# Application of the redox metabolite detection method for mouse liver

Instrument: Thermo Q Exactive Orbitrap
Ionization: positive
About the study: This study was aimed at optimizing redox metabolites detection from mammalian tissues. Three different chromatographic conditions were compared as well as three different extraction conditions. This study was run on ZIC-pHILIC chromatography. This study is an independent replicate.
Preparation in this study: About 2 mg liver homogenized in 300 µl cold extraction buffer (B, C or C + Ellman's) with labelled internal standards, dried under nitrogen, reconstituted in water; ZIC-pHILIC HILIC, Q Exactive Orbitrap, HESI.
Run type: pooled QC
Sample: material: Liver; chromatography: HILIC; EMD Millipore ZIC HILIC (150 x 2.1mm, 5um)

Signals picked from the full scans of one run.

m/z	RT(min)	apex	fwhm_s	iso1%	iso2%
592.828	19.67	1.5e5	30	-	-
252.928	19.67	1.3e5	45	-	-
358.892	19.67	1.3e5	42	-	-
804.758	19.67	1.1e5	30	-	-
296.918	19.67	9.8e4	42	-	-
742.757	19.67	7.2e4	32	-	-
464.883	19.67	6.9e4	35	-	-
822.793	19.67	6.5e4	21	-	-
625.787	19.67	6.2e4	29	45	-
484.844	19.67	5.5e4	39	-	-
130.958	19.67	5.3e4	36	-	-
687.801	19.67	5.2e4	11	-	-
498.831	19.67	5.1e4	32	-	-
632.846	19.67	4.8e4	36	-	-
667.792	19.67	4.1e4	30	-	-
447.849	19.67	4.0e4	30	-	-
837.728	19.67	3.8e4	15	-	-
549.803	19.67	3.3e4	33	-	-
833.783	19.67	3.3e4	23	-	-
153.127	19.67	2.4e4	161	-	-
570.847	19.70	8.7e4	38	-	-
129.957	19.70	7.1e4	45	-	-
749.801	19.70	5.3e4	18	-	-
128.959	19.70	5.0e4	42	-	-
709.783	19.70	4.5e4	30	-	-
875.774	19.70	4.1e4	15	-	-
877.746	19.70	3.6e4	14	-	-
762.764	19.70	2.9e4	21	-	-
166.975	19.70	2.8e4	32	-	-
327.116	19.70	2.6e4	20	-	-
785.733	19.70	2.3e4	14	-	-
208.938	19.72	2.4e5	42	-	-
720.775	19.72	1.2e5	30	-	-
212.033	19.72	6.2e4	29	-	-
652.758	19.72	5.2e4	48	-	-
551.813	19.72	5.0e4	33	-	-
157.083	19.72	4.4e4	33	-	-
802.783	19.72	4.0e4	21	-	-
625.800	19.72	3.8e4	12	-	-
932.701	19.72	3.7e4	29	-	-
795.737	19.72	3.6e4	15	-	-
822.740	19.72	3.2e4	27	-	-
604.794	19.72	3.1e4	33	-	-
550.838	19.72	3.0e4	32	-	-
886.765	19.72	2.7e4	20	-	-
815.747	19.72	2.6e4	18	-	-
700.765	19.72	2.6e4	26	-	-
314.902	19.75	2.0e5	38	-	-
698.792	19.75	1.1e5	35	-	-
286.928	19.75	9.5e4	51	-	-
354.895	19.75	9.0e4	41	-	-
826.739	19.75	7.3e4	29	-	-
398.885	19.75	7.1e4	36	-	-
583.810	19.75	5.5e4	20	-	-
487.841	19.75	4.8e4	35	-	-
98.984	19.75	4.3e4	80	-	-
690.762	19.75	4.0e4	24	-	-
780.801	19.75	3.9e4	33	-	-
656.802	19.75	3.8e4	33	-	-
524.836	19.75	3.7e4	33	-	-
740.784	19.75	3.4e4	23	-	-
435.855	19.75	3.1e4	26	-	-
954.681	19.75	2.9e4	32	-	-
211.169	19.75	2.6e4	27	-	-
280.162	19.75	2.6e4	21	-	-
156.077	19.75	2.4e4	32	-	-
592.802	19.77	1.8e5	36	-	-
402.882	19.77	1.7e5	41	-	-
636.793	19.77	1.6e5	35	-	-
614.810	19.77	1.4e5	33	-	-
508.846	19.77	1.3e5	39	-	-
764.738	19.77	1.2e5	30	-	-
541.819	19.77	9.9e4	29	-	-
486.864	19.77	8.6e4	38	-	-
782.774	19.77	7.8e4	30	-	-
605.793	19.77	7.0e4	23	-	-
665.820	19.77	5.7e4	24	-	-
352.900	19.77	4.8e4	45	-	-
603.819	19.77	4.6e4	30	-	-
844.774	19.77	4.5e4	30	-	-
870.701	19.77	4.4e4	30	-	-
771.783	19.77	4.2e4	26	-	-
488.837	19.77	3.9e4	18	-	-
678.770	19.77	3.8e4	23	-	-
466.842	19.77	3.7e4	32	-	-
824.764	19.77	3.4e4	18	-	-
553.814	19.77	3.3e4	36	-	-
276.914	19.77	3.1e4	38	-	-
612.837	19.77	2.8e4	29	-	-
758.721	19.77	2.8e4	38	61	-
239.128	19.77	2.6e4	30	-	-
655.765	19.77	2.5e4	21	-	-
531.816	19.80	7.0e4	32	-	-
634.819	19.80	5.4e4	15	-	-
499.828	19.80	5.0e4	30	-	-
236.922	19.80	3.0e4	39	-	-
223.096	19.80	2.3e4	57	-	-
146.980	19.82	1.0e5	11	-	-
590.807	19.82	3.7e4	36	-	-
548.865	19.82	3.4e4	38	-	-
208.118	19.82	2.7e4	15	-	-
526.830	19.82	2.4e4	38	-	-
144.927	19.85	2.4e5	9	-	-
199.130	19.85	5.0e4	38	-	-
273.167	19.85	4.7e4	62	-	-
235.921	19.85	4.6e4	44	-	-
656.777	19.85	2.8e4	32	-	-
128.958	19.87	3.6e4	38	-	-
758.220	19.87	3.0e4	44	-	-
602.785	19.87	2.9e4	15	-	-
378.877	19.90	4.6e4	94	-	-
186.185	19.90	3.1e4	63	-	-
516.816	19.90	2.7e4	20	-	-
348.878	19.90	2.4e4	11	-	-
736.744	19.92	2.6e4	12	-	-
630.783	19.95	3.6e4	12	-	-
608.776	19.95	3.4e4	14	-	-
714.765	19.95	2.3e4	9	-	-
674.747	19.97	4.2e4	11	-	-
84.911	19.97	3.7e4	44	-	-
342.139	19.97	2.5e4	18	-	-
124.076	19.97	2.4e4	32	-	-
462.820	20.00	1.1e5	12	-	-
502.813	20.00	1.0e5	12	-	-
568.784	20.00	9.0e4	12	-	-
436.841	20.00	4.9e4	8	-	-
131.086	20.00	2.3e4	38	-	-
356.856	20.02	2.4e5	11	-	-
396.848	20.02	2.0e5	12	-	-
224.912	20.02	7.5e4	12	-	-
330.876	20.02	5.2e4	11	-	-
440.838	20.02	4.6e4	9	-	-
302.902	20.02	3.1e4	9	-	-
608.802	20.02	2.4e4	8	-	-
334.874	20.05	6.1e4	14	-	-
584.758	20.05	5.0e4	8	-	-
518.787	20.05	5.0e4	9	-	-
284.867	20.05	5.0e4	9	-	-
268.902	20.05	4.6e4	12	-	-
324.859	20.05	4.3e4	14	-	-
418.856	20.05	4.2e4	14	-	-
252.890	20.05	3.3e4	12	-	-
524.820	20.05	3.2e4	9	-	-
430.823	20.05	3.2e4	11	-	-
390.831	20.05	3.2e4	11	-	-
292.882	20.05	2.8e4	11	-	-
322.295	20.05	2.5e4	23	-	-
184.920	20.07	2.5e5	14	-	-
372.830	20.07	1.6e5	11	-	-
412.822	20.07	1.2e5	11	-	-
478.794	20.07	1.2e5	9	-	-
196.938	20.07	4.7e4	12	-	-
600.733	20.07	4.1e4	9	-	-
456.812	20.07	3.2e4	6	-	-
74.099	20.07	2.9e4	23	-	-
218.042	20.07	2.7e4	29	-	-
434.830	20.07	2.7e4	8	-	-
244.191	20.07	2.3e4	35	-	-
306.858	20.10	2.7e5	11	-	-
428.796	20.10	8.6e4	11	-	-
494.768	20.10	8.1e4	9	-	-
218.896	20.10	7.6e4	12	-	-
350.848	20.10	5.1e4	9	-	-
534.760	20.10	4.1e4	6	-	-
308.856	20.10	3.7e4	9	-	-
550.734	20.10	3.4e4	6	-	-
240.886	20.10	3.3e4	8	-	-
222.917	20.10	3.3e4	6	-	-
284.876	20.10	2.9e4	11	-	-
238.180	20.10	2.7e4	17	-	-
472.786	20.10	2.5e4	8	-	-
268.863	20.12	5.8e4	12	-	-
300.841	20.12	4.5e4	15	-	-
450.804	20.12	3.7e4	9	-	-
178.903	20.12	3.1e4	11	-	-
616.705	20.12	2.5e4	8	-	-
355.105	20.12	2.4e4	14	-	-
473.132	20.12	2.3e4	12	-	-
200.894	20.15	2.2e5	15	-	-
322.832	20.15	2.0e5	15	-	-
388.804	20.15	1.2e5	11	-	-
444.770	20.15	7.9e4	12	-	-
510.742	20.15	7.4e4	9	-	-
366.822	20.15	5.6e4	12	-	-
324.830	20.15	4.4e4	11	-	-
340.833	20.15	3.7e4	12	-	-
202.892	20.15	3.4e4	14	-	-
566.708	20.15	2.4e4	8	-	-
404.777	20.17	1.1e5	14	-	-
284.837	20.17	8.8e4	17	-	-
526.716	20.17	5.7e4	11	-	-
234.870	20.17	5.6e4	18	-	-
406.775	20.17	4.3e4	12	-	-
466.778	20.17	3.7e4	11	-	-
356.807	20.17	3.6e4	18	-	-
544.717	20.17	2.7e4	6	-	-
422.778	20.17	2.7e4	9	-	-
460.744	20.20	6.6e4	14	-	-
528.778	20.20	2.8e4	8	-	-
234.923	20.20	2.6e4	14	-	-
